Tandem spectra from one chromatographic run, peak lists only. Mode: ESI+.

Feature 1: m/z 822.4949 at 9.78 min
   Product m/z      Abundance
      134.9855              6
      146.9765              7
      158.9600             13
      216.9223             17
      218.9157             12
      225.0483              5
      226.9475             29
      321.1158             10
      322.1439              6
      323.1836              6
      325.1911              6
      327.2334              7
      354.8919              7
      421.2310            100
      422.1925             19
      422.2329             24
      423.2231             11
      542.2452             66
      543.2635             21
      544.2625              9
      560.2704             12
      822.4833             78

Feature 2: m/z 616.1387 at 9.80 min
   Product m/z      Abundance
      169.0481              4
      216.9188              3
      226.0340              3
      239.0869              4
      240.0925              6
      241.0913              3
      285.0064              4
      286.9996              3
      288.0092              3
      300.0443              6
      301.0651              3
      302.0544              6
      303.0297              3
      331.2308              3
      356.0724              4
      357.0656              5
      358.0645              7
      359.0714              6
      361.0231              3
      421.2295              4
      545.2701              3
      616.1373            100

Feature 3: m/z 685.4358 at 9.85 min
   Product m/z      Abundance
      685.4349            100

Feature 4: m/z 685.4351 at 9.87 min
   Product m/z      Abundance
      685.4351            100

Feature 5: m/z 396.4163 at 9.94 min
   Product m/z      Abundance
       97.1006              5
      102.0889             11
      114.0917              5
      126.0230              4
      134.9991              7
      137.1091              5
      169.0302              5
      330.0051              5
      394.3312              7
      396.4155            100

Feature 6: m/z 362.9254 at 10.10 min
   Product m/z      Abundance
      158.9368             13
      158.9633            100
      226.9520             32
      243.0857              6
      253.0693              5
      360.2354             12
      360.3586              6
      361.1197              7
      361.1510             19
      361.2243             13
      361.2602              7

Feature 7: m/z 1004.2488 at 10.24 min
   Product m/z      Abundance
      135.1207              4
      185.9608              4
      216.9192              6
      226.9464             17
      315.1952              4
      355.0281              4
      361.0249              4
      371.0929              5
      372.0747              6
      372.1038              4
      420.8903              4
      431.0784              5
      461.1849              6
      532.8705              5
      806.6388              5
      866.6607              5
      938.5777              7
     1004.2546            100

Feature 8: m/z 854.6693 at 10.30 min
   Product m/z      Abundance
      134.9991             10
      176.0338              5
      207.1047              5
      215.0782              5
      216.9261              7
      226.9527             21
      292.0190              5
      315.0200              6
      380.9456              5
      421.2403              6
      666.4796              6
      666.5110              7
      719.4658              5
      719.5677             13
      720.4938              9
      720.5601             13
      725.5920              5
      726.5530              5
      785.4102              5
      854.6662            100

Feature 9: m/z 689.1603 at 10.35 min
   Product m/z      Abundance
      167.0535             10
      216.9169              7
      223.0657              4
      225.0428              9
      226.9515             11
      227.0403              4
      239.0928              8
      240.0949              5
      242.0999              4
      299.0595              6
      355.0707              5
      357.0710              5
      359.0266             14
      360.0287             11
      361.0279             10
      362.0261              5
      421.2151              4
      429.0749              4
      431.0659              8
      685.4402              4
      686.4487              8
      689.1539            100

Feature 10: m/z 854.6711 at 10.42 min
   Product m/z      Abundance
      135.0052              8
      158.9649             12
      174.0112              6
      216.9276              6
      218.9197              8
      226.9476             29
      244.0474              9
      244.9578              9
      294.9212              6
      312.0020              5
      312.0446              8
      362.8767              5
      362.9083              6
      381.9511              5
      461.1658              5
      542.2770              5
      666.4950              5
      784.5232              6
      784.5812              6
      852.6243              7
      852.7149              8
      854.6774            100

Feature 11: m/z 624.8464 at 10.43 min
   Product m/z      Abundance
      158.9635             18
      200.9564              4
      216.8972              4
      216.9212             16
      218.9176              5
      226.9507             46
      294.9474              4
      352.8907              5
      354.8968              3
      421.2264             18
      422.2418              5
      423.2417              3
      477.9843              6
      539.9382              4
      539.9893              6
      540.0229              5
      558.0200              5
      560.2524              4
      621.8865              4
      622.0291            100
      623.0380             25

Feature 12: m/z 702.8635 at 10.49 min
   Product m/z      Abundance
      158.9644             21
      184.0723            100
      185.0763              8
      226.9497             66
      264.2635              4
      294.9446              9
      362.9080              5
      421.2326              5

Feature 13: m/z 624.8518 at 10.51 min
   Product m/z      Abundance
      158.9659              8
      200.9497              3
      216.9191              9
      218.9207              5
      226.9472             23
      362.9380              4
      420.8808              3
      421.2306              9
      477.9894              5
      540.0128             10
      560.2601              4
      621.9202              8
      622.0258            100
      623.0373             17

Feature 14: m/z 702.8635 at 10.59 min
   Product m/z      Abundance
      125.0026              5
      135.0015              4
      158.9452              4
      158.9655             30
      184.0728             94
      185.0752              6
      216.9332              3
      226.8934              5
      226.9519            100
      227.9516              4
      294.9254              3
      294.9535              5
      362.9264             11
      377.2092              3
      421.2253              3
      422.2617              3
      430.9021              4
      569.2669              7
      632.4689              4

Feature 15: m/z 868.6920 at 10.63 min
   Product m/z      Abundance
      158.9700              8
      200.9543              3
      218.9151              3
      226.9449             13
      362.9190              4
      393.2139              3
      421.1883              5
      432.0487              3
      542.2322              3
      668.6033              3
      669.6100              4
      798.4759              4
      799.5133              3
      804.4565              3
      804.5071              3
      866.5666              6
      866.6746              4
      868.6830            100

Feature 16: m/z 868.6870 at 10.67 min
   Product m/z      Abundance
      158.9662             11
      160.0304              2
      216.9164              3
      218.9268              2
      226.9504              9
      227.9556              2
      362.9274              3
      421.2376              2
      481.1605              2
      558.0798              2
      667.3959              2
      668.4711              2
      668.5958              9
      706.6285              3
      798.4881              2
      804.4840              3
      868.6866            100

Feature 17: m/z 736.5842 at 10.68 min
   Product m/z      Abundance
      135.0051              4
      156.9956              3
      226.9497             10
      325.2132              4
      421.1232              3
      668.4281              7
      668.5948            100
      669.5938             46
      670.5883             12
      673.4913              4
      674.4918              3
      691.5172              5
      692.4808              5

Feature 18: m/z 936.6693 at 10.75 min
   Product m/z      Abundance
      216.9116              4
      226.9491             27
      270.9735              3
      668.5793              5
      868.4571              7
      868.5441             12
      868.6796            100
      869.3849              4
      869.4463              3
      869.5557              4
      869.6823             56
      870.7058             19
      871.6987              4
      890.6476              5
      891.6618              4

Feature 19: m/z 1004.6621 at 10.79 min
   Product m/z      Abundance
      135.1246              4
      158.9648              9
      226.9523             37
      270.9703              5
      315.0013              4
      430.9286              4
      459.1725              6
      460.8778              5
      498.9054              5
      529.9261              4
      666.8539              4
      798.4832              7
      799.5101              4
      866.4489              4
      868.4438              7
      868.6808            100
      869.5338             10
      869.6956             57
      870.6946             18
      871.6564              7
      890.6718              5

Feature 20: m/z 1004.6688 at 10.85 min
   Product m/z      Abundance
      158.9145              4
      164.9153              4
      226.9515             23
      228.9307              4
      232.0950              4
      400.2985              4
      437.1821              4
      798.4380              4
      798.5043              8
      799.4925              7
      868.4796              5
      868.6895            100
      869.5444              4
      869.6844             67
      870.3579              4
      870.7183             17
      871.6997              4

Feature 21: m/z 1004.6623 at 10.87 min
   Product m/z      Abundance
       95.0349              5
      158.9623              5
      226.9230             10
      226.9530             18
      270.9822              4
      292.0338              3
      325.2086              4
      726.5120              5
      798.4787              6
      799.5421              3
      867.5056              4
      868.5175              6
      868.6896            100
      869.4587              4
      869.6428             27
      869.6925             83
      870.6999             14
      872.6996              5

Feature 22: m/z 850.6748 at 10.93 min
   Product m/z      Abundance
      106.9451              3
      135.9717              2
      176.0674              2
      226.9577              2
      301.2935              3
      331.2938              2
      484.2956              4
      644.9976              3
      850.6754            100

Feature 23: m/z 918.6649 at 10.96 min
   Product m/z      Abundance
      135.0018              4
      158.9635              7
      161.0354              4
      176.0797              5
      222.9877              4
      226.9211              4
      226.9421              6
      373.1279              4
      509.2290              4
      712.9554              4
      721.4676              5
      850.6733            100
      851.6857             54
      852.6823             34
      853.6501              4
      853.7035              8
      854.6619              4
      872.6304              5

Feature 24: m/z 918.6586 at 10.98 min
   Product m/z      Abundance
      158.9641              5
      202.9744              4
      226.9464              5
      259.0256              3
      270.9815              8
      850.6711            100
      851.5674              6
      851.6686             44
      852.6745             19
      853.5328              4
      853.6978             10
      854.6946              3

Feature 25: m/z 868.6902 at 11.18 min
   Product m/z      Abundance
      158.9864              5
      176.0669              5
      180.9516              5
      222.0504              5
      226.9229              7
      226.9514             16
      247.1199              6
      270.9650              5
      329.0125              6
      354.1964              6
      415.2810              5
      421.2088              5
      461.1802              5
      542.2513             13
      798.5042             21
      799.3992              5
      799.4930             14
      800.4340              5
      800.5040              5
      864.6966              9
      866.7167             19
      868.6850            100

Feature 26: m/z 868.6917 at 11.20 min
   Product m/z      Abundance
      158.9634              8
      217.0734              4
      226.9429             20
      294.9464              4
      326.9306              4
      327.0898              5
      362.8493              4
      362.9297             13
      394.0975              4
      463.1671              5
      469.2307              5
      542.2553             11
      611.3986              4
      662.5717              5
      798.4603             13
      798.5082             21
      799.4755             22
      800.5015             10
      864.6762              4
      865.5005              4
      866.7130             14
      868.6880            100

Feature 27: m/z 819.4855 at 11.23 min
   Product m/z      Abundance
      129.0890              4
      135.0067              7
      221.0600              4
      226.9477              4
      321.0725              4
      321.1410             18
      421.2316            100
      422.1604              4
      422.2380             23
      423.2357              6

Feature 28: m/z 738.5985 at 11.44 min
   Product m/z      Abundance
      421.2279              4
      670.4924              8
      670.6105            100
      671.4557              6
      671.6076             43
      672.5579              4
      672.6235             11

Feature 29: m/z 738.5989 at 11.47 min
   Product m/z      Abundance
      670.6105            100
      671.4792              4
      671.6163             53
      672.6235             11

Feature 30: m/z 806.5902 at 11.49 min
   Product m/z      Abundance
      670.4677              6
      670.4991              9
      670.6126            100
      671.5068              3
      671.6207             47
      672.6143             10
      673.6325              4

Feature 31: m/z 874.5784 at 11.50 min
   Product m/z      Abundance
      158.9288              9
      158.9645             90
      226.9038              4
      226.9513            100
      250.1730              4
      421.2422              4
      463.1317              4
      670.5251              5
      670.6119             30
      671.5875             10
      671.6198             14
      672.6165              9

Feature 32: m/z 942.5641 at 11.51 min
   Product m/z      Abundance
      158.9634             40
      226.9497            100
      227.9478              4
      294.9367             18
      670.5530              4
      670.6064             18
      671.6171             11

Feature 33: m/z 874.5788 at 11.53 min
   Product m/z      Abundance
      158.9214              4
      158.9628            100
      224.0146              4
      226.9519             89
      227.9542              6
      270.9817              4
      311.3028              4
      670.5961             25
      670.6246             27
      671.6017             32
      672.6281              9
      871.7024              5

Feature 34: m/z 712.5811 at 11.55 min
   Product m/z      Abundance
      421.2242              4
      529.4857              3
      644.4883             10
      644.5918            100
      645.4979              5
      645.5974             48
      646.5983             15

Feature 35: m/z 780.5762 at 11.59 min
   Product m/z      Abundance
      182.9680              4
      443.1670              4
      597.4158              4
      597.4913              5
      644.4141              5
      644.4911             15
      644.5939            100
      645.2880              4
      645.6003             64
      646.5692              5
      646.6104              9

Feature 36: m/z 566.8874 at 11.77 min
   Product m/z      Abundance
      158.9656             61
      226.9511            100
      362.9304              8
      421.2528              7
      496.9846              5

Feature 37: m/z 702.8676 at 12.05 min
   Product m/z      Abundance
      158.9649             25
      160.9780              4
      184.0710             74
      185.0672              3
      185.0862              3
      226.9501            100
      294.9307              5
      362.9267              7
      430.9117              5
      657.5753              3

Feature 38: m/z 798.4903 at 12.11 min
   Product m/z      Abundance
      146.9848              7
      176.0623              5
      184.0441              4
      184.0703             12
      226.9553             22
      270.9797              4
      280.9815              4
      325.2078              5
      362.9311              8
      542.1614             11
      542.2522             96
      543.2458             37
      544.2219              7
      544.2613             10
      544.5131              4
      658.5872              5
      659.5109              4
      659.6053              4
      667.4873              6
      677.5119              5
      727.5705              6
      798.4938            100

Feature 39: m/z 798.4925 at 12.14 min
   Product m/z      Abundance
      146.9830              4
      158.9669              4
      184.0676              5
      195.0087              5
      226.9480              7
      484.2533              6
      542.1046              7
      542.1694              9
      542.2493            100
      543.1611              5
      543.2556             23
      543.4896              9
      544.2463             10
      545.2739              4
      560.2589              4
      658.5984              4
      659.6097              4
      667.4968              6
      798.4918             89

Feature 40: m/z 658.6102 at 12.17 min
   Product m/z      Abundance
      158.9579              5
      216.9184              6
      249.9085              3
      289.9038              4
      317.8788              6
      318.8910              3
      360.0709              3
      389.1697              3
      437.8957              3
      542.2329              3
      542.4861              3
      658.6051            100

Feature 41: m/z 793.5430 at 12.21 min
   Product m/z      Abundance
      146.9829             29
      158.9635              8
      184.0761              7
      200.9497             10
      226.9480             39
      336.9287              6
      362.9292              8
      404.9177              5
      502.4939              5
      520.5085              5
      542.3937              7
      542.4869             94
      543.4919             39
      544.4934              6
      560.2611             10
      605.5533              6
      666.4845            100
      667.4850             45
      668.4781              8
      725.5570             70
      726.5590             29
      727.5613              8

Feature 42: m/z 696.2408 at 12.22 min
   Product m/z      Abundance
      158.9657              5
      226.9505             15
      560.2622            100
      561.2648             24
      562.2654              8

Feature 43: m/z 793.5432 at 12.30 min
   Product m/z      Abundance
      146.9831             27
      158.9593             11
      184.0748             24
      185.0764              6
      200.9549              9
      226.9499             28
      520.5056              6
      542.4883             94
      543.3638              5
      543.4275             10
      543.4973             44
      544.4921              7
      560.2159              7
      560.2609              9
      561.2631              5
      666.4894            100
      667.4829             46
      668.4432              5
      668.4965             12
      725.5534             67
      726.5554             28
      727.5630              7

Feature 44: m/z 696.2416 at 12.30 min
   Product m/z      Abundance
      158.9657              5
      226.9503             10
      280.9023              3
      560.2602            100
      561.2684             34
      562.2632             11

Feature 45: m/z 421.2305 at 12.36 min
   Product m/z      Abundance
      104.1040              6
      142.9962              6
      146.9809             62
      161.9428              6
      179.0364              6
      184.0721             43
      203.0461             13
      220.9982              7
      221.0503             43
      249.9506              7
      250.0849              7
      258.9007              6
      288.8128              6
      321.0448              7
      321.1441             82
      322.1434              9
      331.2180             12
      357.1921              6
      369.4532              6
      421.2325            100

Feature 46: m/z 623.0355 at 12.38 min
   Product m/z      Abundance
      125.9934              6
      267.9370              5
      287.9444              8
      289.9435              8
      290.9257              7
      329.9602              8
      331.9563             12
      351.9520              8
      353.9404              5
      393.9714             27
      413.9779             22
      415.9673             19
      455.9875             21
      457.9881             10
      475.9913             24
      477.9897             35
      478.9793              6
      540.0068            100
      541.0104             15
      558.0179             39
      576.2228              5
      623.0347             97

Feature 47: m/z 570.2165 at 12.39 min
   Product m/z      Abundance
      184.0766              5
      220.9346              9
      274.0262              5
      460.1601              5
      462.1441              6
      500.1404              5
      514.1064              6
      514.1813              8
      515.1710              6
      516.0494              5
      516.1033              9
      516.1872            100
      517.1760             26
      518.1584              5
      519.1833              6
      534.1888             38
      535.2039             20
      536.1960             14
      552.1553              7
      552.2011             12
      553.2184             13
      554.2241              6

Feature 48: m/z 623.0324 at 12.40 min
   Product m/z      Abundance
      125.9880              4
      289.9419              6
      291.9364              6
      309.9530              4
      331.9495             13
      351.9596              9
      352.9542              4
      373.9609              4
      393.9714             22
      413.9733             14
      415.9747             13
      416.9581              5
      455.9882             23
      457.9849              7
      475.9886             23
      477.9882             38
      479.0002              4
      540.0061            100
      541.0176             10
      558.0186             33
      576.2236              7
      623.0327             90

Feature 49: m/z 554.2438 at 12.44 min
   Product m/z      Abundance
      104.1052              3
      112.1211              3
      184.0748             17
      220.9387              3
      250.9322              4
      267.9853              3
      280.9220              2
      296.1400              2
      296.6881              2
      373.8260              3
      416.9102              3
      421.2313              3
      423.9878              3
      480.6703              3
      500.2073              6
      518.1716              3
      518.2180              5
      519.2338              3
      536.2331             20
      537.2452              4
      538.2119              3
      554.2480            100

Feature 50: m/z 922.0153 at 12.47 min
   Product m/z      Abundance
      104.1093              4
      136.0797              4
      154.0285              3
      187.0687              3
      301.1389             14
      321.9057              3
      508.7764              3
      643.9979              3
      659.4000              3
      922.0099            100

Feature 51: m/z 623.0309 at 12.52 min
   Product m/z      Abundance
      289.9443              6
      290.9274              5
      331.9511              9
      333.9491              6
      351.9576             10
      353.9520              4
      373.9596              5
      393.9677             19
      395.9657              7
      411.9782              5
      413.9770             16
      415.9693             12
      455.9792             20
      457.9864              5
      475.9942             22
      477.9892             38
      478.9954              7
      540.0083            100
      541.0112             13
      558.0153             36
      559.0140              5
      623.0327             98

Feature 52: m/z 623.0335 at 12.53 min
   Product m/z      Abundance
      269.9363              6
      287.9467              5
      289.9421             10
      331.9544             13
      351.9593             10
      353.9518              5
      373.9630              7
      393.9706             25
      395.9651              5
      413.9751             14
      415.9703             11
      416.9563              5
      455.9855             21
      457.9784              7
      475.9946             21
      477.9883             38
      539.9196              8
      540.0064            100
      541.0129             11
      558.0145             30
      559.0268              6
      623.0308             90

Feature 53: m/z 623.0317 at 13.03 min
   Product m/z      Abundance
      125.9916              4
      289.9413              9
      290.9266              5
      291.9414              4
      331.9525             12
      351.9636             10
      353.9545              4
      373.9658              5
      393.9708             22
      395.9666              5
      413.9789             16
      415.9710             13
      455.9859             21
      457.9863              8
      475.9941             20
      477.9898             42
      478.9861              4
      540.0056            100
      541.0035             11
      558.0165             31
      559.0209              5
      623.0310             85

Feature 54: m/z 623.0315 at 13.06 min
   Product m/z      Abundance
      125.9898              4
      269.9377              5
      287.9478              4
      289.9407              6
      329.9593              5
      331.9527             14
      351.9604              9
      352.9457              4
      353.9590              6
      393.9693             21
      395.9609              4
      413.9778             16
      415.9693             14
      455.9864             18
      457.9830              6
      475.9930             24
      477.9905             37
      478.9920              6
      540.0062            100
      541.0112             11
      558.0182             30
      623.0314             91

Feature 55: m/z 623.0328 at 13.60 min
   Product m/z      Abundance
      269.9357              4
      287.9479              5
      289.9409              7
      290.9264              5
      329.9608              4
      331.9526             12
      333.9497              5
      349.9659              5
      351.9594              9
      353.9533              5
      393.9698             23
      413.9771             16
      415.9720             13
      455.9881             19
      457.9848              7
      475.9942             25
      477.9884             40
      478.9841              6
      540.0069            100
      541.0085             12
      558.0167             29
      623.0308             91

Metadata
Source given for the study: animalia
Acquired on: maXis
Preparation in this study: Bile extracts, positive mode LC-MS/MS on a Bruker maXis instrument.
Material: bile
Method: positive mode LC-MS/MS, maXis
Title: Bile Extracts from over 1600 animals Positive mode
